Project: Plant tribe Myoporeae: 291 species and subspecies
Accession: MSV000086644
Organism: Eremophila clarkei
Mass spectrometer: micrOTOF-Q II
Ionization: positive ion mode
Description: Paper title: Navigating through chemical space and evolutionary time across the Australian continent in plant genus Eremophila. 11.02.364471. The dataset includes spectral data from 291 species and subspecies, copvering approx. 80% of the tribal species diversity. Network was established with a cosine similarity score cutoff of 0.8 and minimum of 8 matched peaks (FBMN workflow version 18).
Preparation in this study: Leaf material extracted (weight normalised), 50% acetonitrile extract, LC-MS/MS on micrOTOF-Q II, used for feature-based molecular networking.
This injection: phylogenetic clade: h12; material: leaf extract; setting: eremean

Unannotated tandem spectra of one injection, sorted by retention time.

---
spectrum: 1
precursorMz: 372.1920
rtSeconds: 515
mz: [107.083, 119.082, 137.061, 139.059, 178.148, 229.132, 231.127, 241.122, 242.121, 257.118, 258.121, 259.131, 270.193, 299.189, 301.139, 319.158, 319.219, 320.152]
intensity: [38, 36, 50, 36, 42, 79, 58, 476, 120, 999, 167, 80, 43, 65, 64, 198, 51, 65]

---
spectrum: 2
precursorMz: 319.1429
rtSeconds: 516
mz: [119.083, 137.057, 153.057, 159.115, 185.134, 187.074, 187.107, 199.071, 203.077, 215.104, 229.123, 230.122, 231.133, 241.122, 242.123, 257.114, 258.126, 259.132]
intensity: [77, 126, 121, 94, 75, 99, 83, 112, 97, 97, 999, 222, 106, 390, 79, 615, 110, 193]

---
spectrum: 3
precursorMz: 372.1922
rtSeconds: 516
mz: [147.118, 209.122, 229.119, 241.124, 242.130, 257.116, 258.120, 259.132, 260.135, 301.149, 319.153, 320.159]
intensity: [34, 37, 70, 388, 53, 999, 223, 107, 51, 82, 177, 50]

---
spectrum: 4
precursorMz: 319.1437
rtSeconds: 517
mz: [107.086, 119.086, 173.101, 187.076, 189.061, 199.077, 214.101, 215.081, 217.122, 229.123, 230.125, 231.137, 241.120, 242.129, 255.131, 257.117, 258.118, 259.125]
intensity: [87, 73, 87, 82, 66, 75, 65, 84, 143, 938, 147, 83, 362, 110, 69, 999, 246, 204]

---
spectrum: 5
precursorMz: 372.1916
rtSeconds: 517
mz: [119.083, 229.131, 241.121, 242.124, 257.117, 258.124, 259.130, 301.141, 319.152, 320.163]
intensity: [32, 40, 465, 129, 999, 173, 48, 43, 145, 72]

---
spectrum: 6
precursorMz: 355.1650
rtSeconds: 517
mz: [81.084, 91.052, 153.054, 163.109, 173.138, 209.160, 211.137, 229.122, 230.125, 239.103, 241.120, 242.129, 257.115, 258.124, 259.133, 319.143]
intensity: [31, 31, 47, 62, 33, 37, 35, 235, 47, 31, 368, 54, 999, 133, 185, 31]

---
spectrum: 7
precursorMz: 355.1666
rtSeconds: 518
mz: [137.064, 191.111, 218.117, 229.121, 229.207, 230.127, 231.137, 241.123, 242.155, 255.137, 255.203, 257.116, 258.121, 259.138, 261.075, 273.148, 301.133, 319.164]
intensity: [36, 33, 32, 222, 33, 56, 54, 410, 37, 42, 38, 999, 284, 133, 35, 54, 39, 34]

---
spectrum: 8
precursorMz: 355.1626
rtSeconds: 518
mz: [49.022, 107.083, 109.107, 137.059, 191.106, 229.122, 229.205, 230.120, 231.129, 231.200, 241.121, 242.122, 257.116, 258.118, 259.134, 301.150, 307.107, 319.156]
intensity: [50, 52, 40, 68, 56, 270, 52, 43, 39, 39, 365, 56, 999, 176, 121, 54, 36, 53]

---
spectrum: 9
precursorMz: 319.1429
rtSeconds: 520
mz: [93.068, 107.085, 133.064, 153.058, 173.103, 199.077, 199.125, 213.127, 217.114, 229.124, 230.131, 241.125, 242.122, 257.117, 258.120, 259.137, 283.128, 317.092]
intensity: [66, 126, 66, 72, 69, 99, 79, 89, 71, 755, 93, 306, 83, 999, 75, 173, 71, 68]

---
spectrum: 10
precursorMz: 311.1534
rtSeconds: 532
mz: [137.062, 145.102, 175.109, 199.128, 223.109, 225.124, 235.117, 237.124, 238.105, 241.127, 251.106, 253.123, 254.132, 265.157, 266.169, 275.144, 278.140, 293.154]
intensity: [156, 120, 104, 176, 198, 354, 140, 115, 366, 129, 265, 999, 160, 292, 100, 168, 108, 164]

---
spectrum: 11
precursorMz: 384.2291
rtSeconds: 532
mz: [137.060, 145.101, 147.114, 201.163, 213.130, 229.154, 243.170, 253.155, 269.191, 271.171, 272.173, 285.186, 286.193, 289.180, 295.168, 297.178, 313.177, 331.195]
intensity: [425, 167, 229, 236, 201, 334, 224, 202, 168, 999, 294, 470, 186, 162, 237, 192, 528, 436]

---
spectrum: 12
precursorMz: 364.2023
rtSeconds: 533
mz: [173.098, 199.111, 201.128, 225.129, 235.116, 238.102, 241.121, 251.110, 253.123, 254.123, 265.159, 266.160, 271.137, 278.127, 283.169, 293.153, 294.161, 311.163]
intensity: [131, 241, 93, 305, 103, 97, 129, 115, 999, 196, 227, 99, 100, 94, 161, 335, 96, 350]

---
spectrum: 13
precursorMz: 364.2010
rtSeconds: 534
mz: [137.061, 161.096, 173.096, 199.113, 201.129, 211.111, 225.129, 238.097, 241.122, 253.122, 254.129, 265.159, 271.129, 275.146, 283.170, 293.151, 294.154, 311.164]
intensity: [109, 102, 151, 265, 135, 92, 342, 149, 166, 999, 250, 311, 89, 103, 275, 367, 102, 275]

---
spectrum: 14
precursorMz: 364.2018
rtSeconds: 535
mz: [121.064, 161.096, 173.097, 199.112, 211.111, 225.124, 226.128, 235.111, 238.099, 241.121, 251.108, 253.121, 254.125, 265.159, 275.141, 283.168, 293.154, 311.165]
intensity: [106, 117, 105, 202, 132, 326, 104, 97, 136, 156, 108, 999, 199, 321, 105, 251, 332, 303]

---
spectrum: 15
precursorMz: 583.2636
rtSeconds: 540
mz: [226.166, 233.173, 271.199, 275.203, 281.197, 299.202, 300.203, 317.211, 318.210, 335.224, 336.227]
intensity: [61, 44, 83, 54, 80, 315, 48, 999, 232, 140, 47]

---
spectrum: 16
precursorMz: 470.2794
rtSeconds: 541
mz: [88.045, 121.065, 131.115, 208.099, 209.098, 263.198, 350.243, 470.285]
intensity: [51, 637, 49, 999, 58, 51, 42, 410]

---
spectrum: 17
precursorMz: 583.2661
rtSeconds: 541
mz: [161.102, 175.126, 176.119, 189.067, 193.126, 195.112, 236.170, 263.175, 271.215, 281.202, 299.204, 300.201, 317.209, 318.217, 319.220, 335.218, 336.229, 425.038]
intensity: [34, 48, 59, 37, 50, 45, 37, 42, 52, 92, 217, 50, 999, 256, 56, 100, 41, 38]

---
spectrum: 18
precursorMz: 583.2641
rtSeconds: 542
mz: [99.052, 131.063, 175.113, 241.152, 253.192, 271.208, 281.190, 282.206, 289.204, 299.198, 301.269, 317.213, 318.216, 319.214, 335.223, 336.223, 337.249]
intensity: [52, 45, 70, 49, 63, 99, 121, 43, 43, 337, 57, 999, 242, 64, 364, 55, 62]

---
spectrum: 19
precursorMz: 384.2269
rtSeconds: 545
mz: [81.070, 135.079, 137.060, 138.063, 145.100, 159.115, 163.079, 175.112, 175.153, 190.133, 203.144, 267.172, 271.175, 285.185, 295.160, 313.178, 314.179, 331.190]
intensity: [96, 164, 999, 140, 166, 172, 135, 100, 98, 206, 156, 103, 131, 149, 201, 306, 118, 229]

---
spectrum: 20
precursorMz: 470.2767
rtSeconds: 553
mz: [121.065, 208.096, 209.101, 210.094, 229.186]
intensity: [234, 999, 107, 31, 40]

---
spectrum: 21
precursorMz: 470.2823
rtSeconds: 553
mz: [88.037, 121.063, 208.097, 209.101, 350.242]
intensity: [31, 280, 999, 81, 39]

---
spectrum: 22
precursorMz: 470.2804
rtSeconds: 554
mz: [121.065, 122.066, 208.098, 209.100, 245.190, 263.199, 264.200, 338.161, 350.233, 470.287]
intensity: [415, 39, 999, 125, 41, 36, 30, 32, 81, 455]

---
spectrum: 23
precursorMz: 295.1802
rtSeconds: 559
mz: [81.071, 107.086, 109.066, 109.103, 121.065, 135.081, 145.103, 151.113, 157.104, 159.115, 161.097, 171.113, 173.132, 185.096, 199.113, 199.148, 213.161, 241.161]
intensity: [247, 293, 276, 197, 486, 999, 244, 283, 334, 219, 422, 263, 191, 249, 203, 249, 343, 410]

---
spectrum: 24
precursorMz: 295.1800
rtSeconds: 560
mz: [81.069, 107.085, 109.062, 119.085, 121.065, 133.100, 135.081, 145.103, 149.095, 151.112, 157.104, 159.116, 161.098, 185.096, 199.148, 213.166, 241.160, 251.177]
intensity: [293, 242, 317, 201, 480, 230, 999, 270, 203, 258, 265, 233, 375, 239, 227, 232, 448, 224]

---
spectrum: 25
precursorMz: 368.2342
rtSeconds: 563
mz: [105.071, 119.084, 137.058, 145.099, 157.101, 159.117, 185.131, 187.150, 188.154, 199.147, 209.129, 211.147, 251.178, 252.183, 261.165, 269.195, 279.176, 297.183]
intensity: [267, 545, 416, 266, 475, 759, 411, 999, 217, 205, 255, 287, 607, 196, 305, 330, 625, 821]

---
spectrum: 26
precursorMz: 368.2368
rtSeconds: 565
mz: [105.070, 119.085, 135.078, 145.099, 147.120, 149.095, 157.099, 159.116, 173.096, 175.113, 185.130, 187.144, 191.100, 251.177, 269.187, 271.163, 279.171, 297.181]
intensity: [171, 229, 200, 300, 189, 166, 409, 294, 254, 999, 187, 426, 147, 227, 317, 178, 212, 329]

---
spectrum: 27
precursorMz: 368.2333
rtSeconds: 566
mz: [93.069, 119.081, 131.082, 135.079, 137.060, 145.102, 157.101, 159.114, 171.111, 173.099, 175.113, 195.118, 211.108, 251.180, 269.188, 279.184, 297.184, 315.195]
intensity: [145, 127, 205, 159, 115, 170, 230, 211, 125, 212, 999, 164, 156, 184, 138, 109, 258, 116]

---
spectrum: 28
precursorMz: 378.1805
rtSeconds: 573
mz: [81.068, 109.065, 137.061, 138.060, 149.058, 161.095, 175.073, 189.087, 203.115, 207.099, 215.068, 239.106, 245.120, 246.116, 267.100, 325.142, 343.150, 362.065]
intensity: [141, 140, 999, 155, 175, 225, 189, 116, 128, 118, 124, 170, 670, 166, 486, 705, 313, 182]

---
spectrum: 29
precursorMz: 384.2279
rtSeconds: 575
mz: [137.060, 145.101, 159.116, 227.145, 229.121, 245.151, 253.157, 255.140, 267.170, 269.154, 271.168, 273.147, 285.182, 287.164, 295.170, 313.181, 314.182, 331.194]
intensity: [999, 177, 182, 237, 262, 279, 172, 241, 154, 320, 691, 276, 406, 329, 307, 480, 160, 473]

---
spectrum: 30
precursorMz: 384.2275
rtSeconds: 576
mz: [137.062, 145.102, 159.117, 175.147, 227.142, 229.125, 245.155, 253.157, 255.137, 267.172, 269.151, 271.167, 273.148, 285.186, 287.164, 295.171, 313.179, 331.191]
intensity: [999, 217, 240, 269, 277, 290, 413, 241, 282, 234, 313, 668, 431, 443, 418, 344, 549, 720]

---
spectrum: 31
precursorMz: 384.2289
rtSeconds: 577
mz: [137.060, 145.099, 227.143, 229.120, 229.157, 245.151, 253.156, 255.138, 269.154, 271.168, 272.173, 273.151, 285.182, 287.164, 295.167, 313.178, 331.193, 332.189]
intensity: [999, 167, 168, 208, 187, 395, 165, 272, 197, 749, 211, 246, 230, 348, 247, 413, 364, 156]

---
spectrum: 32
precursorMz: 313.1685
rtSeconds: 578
mz: [81.070, 95.081, 119.087, 121.064, 143.085, 159.114, 161.097, 173.094, 175.109, 185.096, 185.136, 187.146, 213.132, 251.177, 267.172, 268.178, 269.194, 277.160]
intensity: [102, 129, 195, 93, 98, 98, 125, 259, 126, 93, 115, 239, 136, 120, 999, 290, 182, 100]

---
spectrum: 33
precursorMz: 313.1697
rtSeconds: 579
mz: [105.069, 113.025, 135.078, 145.103, 173.096, 175.112, 199.111, 201.143, 211.113, 215.171, 225.123, 226.133, 227.140, 267.174, 268.176, 277.163, 295.167, 296.169]
intensity: [52, 81, 57, 59, 122, 119, 75, 52, 57, 59, 109, 69, 65, 999, 153, 68, 166, 51]

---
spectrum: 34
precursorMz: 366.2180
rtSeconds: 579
mz: [109.064, 133.100, 135.081, 137.060, 147.117, 173.097, 175.111, 203.141, 213.146, 215.139, 227.147, 267.172, 268.177, 277.160, 285.184, 295.173, 313.181, 331.194]
intensity: [177, 137, 167, 221, 147, 376, 338, 161, 126, 154, 184, 999, 251, 133, 161, 336, 216, 161]

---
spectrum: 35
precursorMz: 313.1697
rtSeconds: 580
mz: [137.058, 173.095, 174.100, 175.112, 176.121, 185.099, 214.138, 215.142, 225.132, 227.145, 237.128, 239.133, 267.175, 268.179, 277.158, 280.143, 295.171, 296.173]
intensity: [54, 93, 38, 73, 38, 57, 38, 40, 89, 82, 51, 64, 999, 210, 49, 39, 143, 43]

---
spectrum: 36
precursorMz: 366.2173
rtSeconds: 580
mz: [81.069, 135.079, 137.058, 173.098, 175.110, 177.128, 185.092, 201.161, 203.147, 215.142, 225.131, 227.141, 253.162, 267.174, 268.177, 277.161, 295.170, 313.178]
intensity: [148, 289, 363, 331, 489, 149, 132, 187, 291, 173, 147, 278, 174, 999, 273, 138, 363, 265]

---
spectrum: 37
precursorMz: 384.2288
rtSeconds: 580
mz: [137.060, 159.119, 173.133, 211.113, 227.140, 229.122, 243.134, 245.156, 255.137, 261.191, 269.150, 271.170, 273.155, 285.185, 287.162, 295.173, 313.180, 331.189]
intensity: [999, 222, 219, 202, 299, 360, 226, 268, 233, 249, 240, 781, 242, 303, 700, 391, 533, 530]

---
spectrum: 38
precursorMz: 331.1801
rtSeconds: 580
mz: [81.070, 95.085, 119.085, 135.080, 137.059, 159.077, 159.116, 161.096, 173.097, 174.101, 175.110, 185.098, 199.111, 201.123, 203.144, 225.126, 267.173, 295.166]
intensity: [219, 482, 214, 378, 562, 241, 270, 317, 999, 235, 907, 226, 300, 261, 448, 421, 935, 315]

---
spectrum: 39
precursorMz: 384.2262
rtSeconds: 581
mz: [133.102, 137.059, 175.148, 227.145, 229.125, 229.157, 243.170, 245.155, 253.163, 261.182, 269.149, 271.170, 273.152, 285.187, 287.163, 295.167, 313.178, 331.190]
intensity: [270, 999, 247, 256, 207, 173, 340, 335, 277, 238, 367, 883, 231, 378, 420, 406, 497, 565]

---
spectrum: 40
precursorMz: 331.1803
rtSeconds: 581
mz: [95.085, 113.020, 135.080, 137.060, 159.083, 159.118, 161.094, 173.097, 174.102, 175.112, 187.112, 199.110, 203.143, 211.108, 227.141, 267.174, 268.178, 295.170]
intensity: [339, 227, 378, 553, 245, 251, 305, 999, 238, 609, 244, 238, 308, 278, 302, 939, 222, 291]

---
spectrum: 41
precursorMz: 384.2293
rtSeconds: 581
mz: [137.059, 159.122, 173.130, 227.141, 229.122, 245.153, 253.158, 261.182, 269.155, 271.170, 272.171, 273.146, 285.191, 287.163, 289.180, 295.167, 313.179, 331.190]
intensity: [999, 174, 183, 262, 274, 416, 260, 206, 270, 818, 171, 196, 215, 345, 198, 286, 575, 459]

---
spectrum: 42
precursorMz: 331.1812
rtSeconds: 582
mz: [95.086, 113.024, 123.080, 135.080, 137.060, 145.100, 161.095, 173.096, 174.102, 175.112, 183.116, 199.109, 201.129, 203.144, 225.127, 267.174, 268.178, 295.171]
intensity: [429, 214, 240, 351, 547, 200, 252, 806, 239, 675, 190, 208, 195, 332, 219, 999, 200, 197]

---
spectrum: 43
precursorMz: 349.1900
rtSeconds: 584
mz: [81.069, 113.022, 119.087, 135.079, 137.059, 145.102, 147.118, 159.116, 161.095, 173.096, 175.112, 201.125, 203.140, 215.141, 267.172, 268.172, 285.184, 313.179]
intensity: [195, 313, 193, 415, 999, 191, 170, 249, 186, 354, 560, 258, 286, 309, 416, 183, 197, 236]

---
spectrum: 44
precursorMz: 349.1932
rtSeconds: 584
mz: [81.071, 105.069, 113.023, 121.062, 135.081, 137.061, 147.117, 159.119, 161.099, 163.076, 163.116, 173.101, 175.112, 201.161, 203.144, 267.176, 295.167, 313.176]
intensity: [227, 158, 273, 137, 549, 999, 196, 161, 170, 159, 212, 196, 460, 149, 213, 463, 157, 228]

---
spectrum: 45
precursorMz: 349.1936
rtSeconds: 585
mz: [81.069, 95.087, 109.067, 113.023, 119.085, 121.064, 135.081, 137.060, 159.118, 161.097, 173.096, 175.111, 203.147, 215.141, 267.174, 268.178, 295.175, 313.181]
intensity: [325, 175, 188, 263, 179, 172, 544, 999, 195, 172, 291, 692, 214, 186, 711, 182, 250, 174]

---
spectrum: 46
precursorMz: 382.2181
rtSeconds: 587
mz: [137.059, 147.115, 149.095, 227.140, 229.119, 243.136, 243.168, 245.153, 269.153, 271.169, 273.143, 285.187, 287.162, 289.179, 295.168, 311.158, 313.180, 331.192]
intensity: [999, 182, 132, 192, 162, 170, 169, 275, 276, 479, 141, 260, 448, 135, 222, 150, 268, 514]

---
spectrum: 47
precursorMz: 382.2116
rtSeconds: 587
mz: [137.059, 139.076, 149.097, 227.144, 243.137, 243.170, 245.148, 269.154, 271.166, 273.149, 283.171, 285.185, 287.163, 295.169, 311.162, 313.178, 329.173, 331.190]
intensity: [999, 136, 132, 341, 155, 133, 218, 546, 343, 136, 157, 228, 616, 143, 386, 264, 234, 394]

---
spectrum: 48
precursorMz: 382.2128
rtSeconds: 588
mz: [137.060, 139.075, 149.096, 173.093, 227.142, 245.153, 251.143, 269.156, 270.158, 271.168, 283.170, 285.181, 287.166, 311.165, 312.170, 313.179, 329.174, 331.190]
intensity: [999, 144, 169, 136, 312, 214, 165, 571, 140, 268, 158, 313, 617, 651, 199, 158, 409, 303]

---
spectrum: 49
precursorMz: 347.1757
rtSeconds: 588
mz: [81.071, 109.066, 113.025, 135.080, 137.060, 159.119, 161.094, 163.075, 173.099, 175.112, 199.114, 203.143, 227.141, 267.177, 269.173, 283.169, 287.162, 295.167]
intensity: [112, 116, 108, 222, 999, 161, 128, 107, 156, 358, 149, 139, 334, 331, 114, 109, 107, 167]

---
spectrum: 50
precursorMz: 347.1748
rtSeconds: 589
mz: [81.070, 93.069, 95.084, 119.083, 135.083, 137.060, 145.102, 149.096, 173.096, 175.114, 199.111, 203.138, 227.143, 243.166, 251.144, 267.172, 269.153, 287.165]
intensity: [172, 148, 125, 161, 168, 999, 211, 129, 210, 255, 201, 158, 200, 150, 125, 315, 250, 140]

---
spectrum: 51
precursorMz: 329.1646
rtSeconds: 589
mz: [113.024, 137.062, 173.095, 185.099, 199.110, 200.114, 201.132, 223.108, 225.126, 251.141, 253.121, 265.160, 267.178, 269.153, 271.133, 283.169, 293.152, 311.164]
intensity: [183, 173, 269, 278, 999, 202, 206, 224, 663, 301, 338, 278, 186, 237, 178, 481, 187, 277]

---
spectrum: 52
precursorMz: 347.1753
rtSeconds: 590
mz: [81.068, 113.020, 133.101, 137.059, 145.100, 161.096, 173.097, 175.111, 199.111, 199.143, 227.141, 229.118, 251.140, 267.175, 269.155, 285.187, 287.161, 311.169]
intensity: [188, 247, 248, 999, 201, 179, 203, 228, 175, 181, 293, 179, 194, 206, 387, 194, 232, 184]

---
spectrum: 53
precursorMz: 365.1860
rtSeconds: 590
mz: [81.070, 135.082, 137.060, 139.075, 149.095, 173.100, 175.112, 185.097, 227.146, 229.122, 243.133, 245.153, 251.141, 265.158, 269.152, 287.168, 295.165, 311.169]
intensity: [174, 168, 999, 181, 173, 213, 360, 157, 340, 167, 231, 177, 293, 167, 535, 361, 242, 364]

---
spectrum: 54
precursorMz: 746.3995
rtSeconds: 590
mz: [329.175, 347.184, 348.191, 349.194, 365.195, 366.195, 382.223, 383.226, 384.238, 385.238]
intensity: [127, 537, 127, 73, 124, 39, 999, 260, 99, 36]

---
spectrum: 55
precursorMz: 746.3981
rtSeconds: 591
mz: [329.175, 347.185, 348.187, 349.198, 365.196, 382.222, 383.224, 384.243]
intensity: [182, 439, 134, 86, 107, 999, 170, 93]

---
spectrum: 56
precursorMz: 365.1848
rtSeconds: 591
mz: [119.086, 135.079, 137.059, 138.063, 147.114, 173.096, 175.108, 199.111, 227.144, 243.139, 245.152, 251.142, 265.159, 267.174, 269.153, 283.167, 287.164, 311.161]
intensity: [146, 256, 999, 143, 180, 151, 196, 141, 364, 215, 139, 227, 195, 140, 430, 163, 384, 348]

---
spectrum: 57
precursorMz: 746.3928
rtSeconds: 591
mz: [329.172, 331.188, 347.184, 348.194, 349.203, 365.195, 382.220, 383.228, 383.317, 384.236]
intensity: [233, 58, 753, 112, 70, 188, 999, 225, 35, 77]

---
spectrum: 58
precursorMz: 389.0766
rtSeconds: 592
mz: [81.069, 143.079, 171.134, 233.085, 301.070, 347.162, 356.046, 359.039, 362.119, 374.064, 375.096, 376.068, 387.179]
intensity: [63, 70, 64, 79, 177, 79, 58, 79, 83, 999, 177, 88, 94]

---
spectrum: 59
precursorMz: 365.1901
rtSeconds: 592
mz: [123.081, 135.081, 137.059, 139.077, 149.097, 173.098, 175.111, 211.104, 225.130, 227.149, 229.121, 251.141, 269.155, 271.156, 283.169, 287.165, 311.165, 313.182]
intensity: [139, 178, 999, 152, 198, 147, 186, 141, 141, 301, 231, 324, 666, 144, 139, 331, 415, 139]

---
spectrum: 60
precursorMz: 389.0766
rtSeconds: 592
mz: [299.202, 301.061, 301.243, 302.054, 303.209, 356.058, 357.060, 359.040, 373.110, 374.065, 375.070, 375.117, 376.093]
intensity: [69, 71, 64, 62, 66, 130, 62, 113, 62, 999, 324, 148, 103]

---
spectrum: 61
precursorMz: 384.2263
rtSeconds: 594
mz: [105.071, 137.060, 147.116, 149.097, 163.076, 227.142, 243.139, 245.154, 267.173, 269.152, 271.168, 285.184, 287.162, 295.175, 311.162, 313.178, 329.175, 331.192]
intensity: [426, 999, 715, 353, 587, 431, 467, 508, 345, 421, 276, 353, 544, 261, 579, 776, 313, 623]

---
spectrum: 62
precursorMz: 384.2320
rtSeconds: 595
mz: [135.082, 137.059, 147.118, 163.075, 215.144, 227.140, 243.137, 245.153, 251.142, 267.177, 269.153, 271.167, 285.184, 287.169, 295.177, 311.165, 313.176, 331.187]
intensity: [398, 898, 875, 460, 340, 448, 777, 477, 277, 306, 408, 285, 417, 318, 314, 317, 999, 510]

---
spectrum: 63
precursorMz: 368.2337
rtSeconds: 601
mz: [95.087, 109.062, 135.081, 137.059, 159.115, 175.112, 177.126, 185.135, 187.145, 203.146, 205.154, 241.157, 251.176, 269.187, 270.198, 279.176, 297.185, 315.194]
intensity: [88, 101, 97, 999, 192, 97, 263, 139, 169, 125, 167, 99, 163, 333, 107, 303, 500, 254]

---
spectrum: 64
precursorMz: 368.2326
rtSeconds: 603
mz: [81.069, 107.086, 109.066, 119.086, 135.079, 137.060, 159.116, 177.127, 177.159, 187.147, 203.145, 205.160, 251.178, 269.193, 279.175, 297.185, 298.186, 315.195]
intensity: [219, 124, 125, 142, 137, 999, 194, 379, 116, 226, 177, 276, 128, 372, 221, 519, 140, 371]

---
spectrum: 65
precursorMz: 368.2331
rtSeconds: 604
mz: [81.070, 95.085, 107.085, 135.078, 137.059, 159.115, 175.113, 177.127, 185.133, 187.147, 203.145, 205.158, 251.176, 269.190, 279.174, 297.185, 298.189, 315.194]
intensity: [181, 122, 107, 148, 999, 207, 135, 325, 130, 179, 160, 233, 163, 402, 229, 461, 117, 326]

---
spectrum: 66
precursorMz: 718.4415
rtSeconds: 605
mz: [137.061, 297.186, 298.177, 315.198, 316.196, 333.205, 368.245, 368.388, 369.247, 369.377]
intensity: [77, 95, 34, 497, 88, 135, 999, 45, 306, 32]

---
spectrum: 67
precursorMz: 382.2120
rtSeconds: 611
mz: [137.060, 139.073, 163.078, 219.144, 227.144, 241.157, 243.138, 251.152, 259.133, 265.152, 269.155, 283.171, 285.152, 287.165, 311.164, 329.175, 347.185, 348.185]
intensity: [999, 142, 178, 140, 281, 164, 262, 166, 143, 237, 512, 557, 462, 413, 476, 697, 870, 137]

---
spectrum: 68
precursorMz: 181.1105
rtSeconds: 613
mz: [79.055, 81.071, 91.054, 93.070, 95.085, 97.065, 105.070, 107.085, 111.043, 111.080, 119.084, 121.062, 121.101, 130.079, 135.117, 139.073, 145.101, 163.112]
intensity: [297, 299, 294, 675, 471, 120, 259, 999, 133, 115, 252, 148, 680, 116, 559, 212, 286, 389]

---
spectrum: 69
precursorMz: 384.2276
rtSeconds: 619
mz: [119.084, 133.100, 137.060, 165.053, 173.132, 215.142, 227.140, 269.152, 285.184, 286.152, 295.172, 311.161, 312.167, 313.181, 314.182, 329.171, 331.185, 347.189]
intensity: [158, 163, 713, 331, 158, 161, 216, 176, 444, 157, 183, 413, 164, 999, 229, 310, 184, 328]

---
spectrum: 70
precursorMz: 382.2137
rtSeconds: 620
mz: [119.083, 137.063, 165.055, 225.128, 227.142, 243.139, 259.136, 269.157, 283.169, 284.173, 285.150, 287.163, 311.165, 313.179, 329.174, 330.173, 347.183, 348.185]
intensity: [241, 688, 223, 217, 596, 284, 229, 499, 475, 241, 446, 299, 404, 570, 844, 214, 999, 344]

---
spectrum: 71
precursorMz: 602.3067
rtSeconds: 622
mz: [121.102, 139.076, 157.086, 159.118, 187.148, 189.164, 190.169, 195.117, 209.134, 223.144, 265.192, 266.203, 283.204, 284.207, 301.219, 302.220, 319.224, 320.228]
intensity: [99, 157, 155, 356, 154, 796, 136, 109, 386, 237, 606, 182, 990, 245, 999, 142, 279, 139]

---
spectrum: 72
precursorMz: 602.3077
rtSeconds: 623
mz: [139.071, 157.085, 159.119, 160.116, 187.152, 189.164, 190.167, 209.132, 210.137, 223.144, 225.171, 265.195, 266.200, 283.206, 284.213, 301.216, 302.216, 319.231]
intensity: [110, 100, 328, 105, 128, 943, 139, 398, 94, 112, 108, 500, 206, 999, 180, 994, 146, 340]

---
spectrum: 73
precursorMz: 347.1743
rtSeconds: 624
mz: [95.085, 113.023, 119.086, 135.080, 137.061, 145.104, 151.075, 173.098, 175.111, 185.098, 215.144, 227.145, 243.136, 265.158, 269.150, 283.168, 311.165, 329.180]
intensity: [301, 544, 332, 999, 481, 312, 745, 343, 700, 340, 309, 533, 347, 313, 478, 523, 332, 291]

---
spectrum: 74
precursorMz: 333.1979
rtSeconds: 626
mz: [81.070, 95.091, 105.068, 119.085, 137.060, 145.102, 157.097, 159.116, 161.130, 175.110, 185.095, 187.142, 213.127, 225.136, 227.144, 269.190, 279.172, 297.185]
intensity: [240, 131, 131, 220, 999, 191, 174, 515, 199, 233, 140, 209, 169, 133, 186, 141, 223, 171]
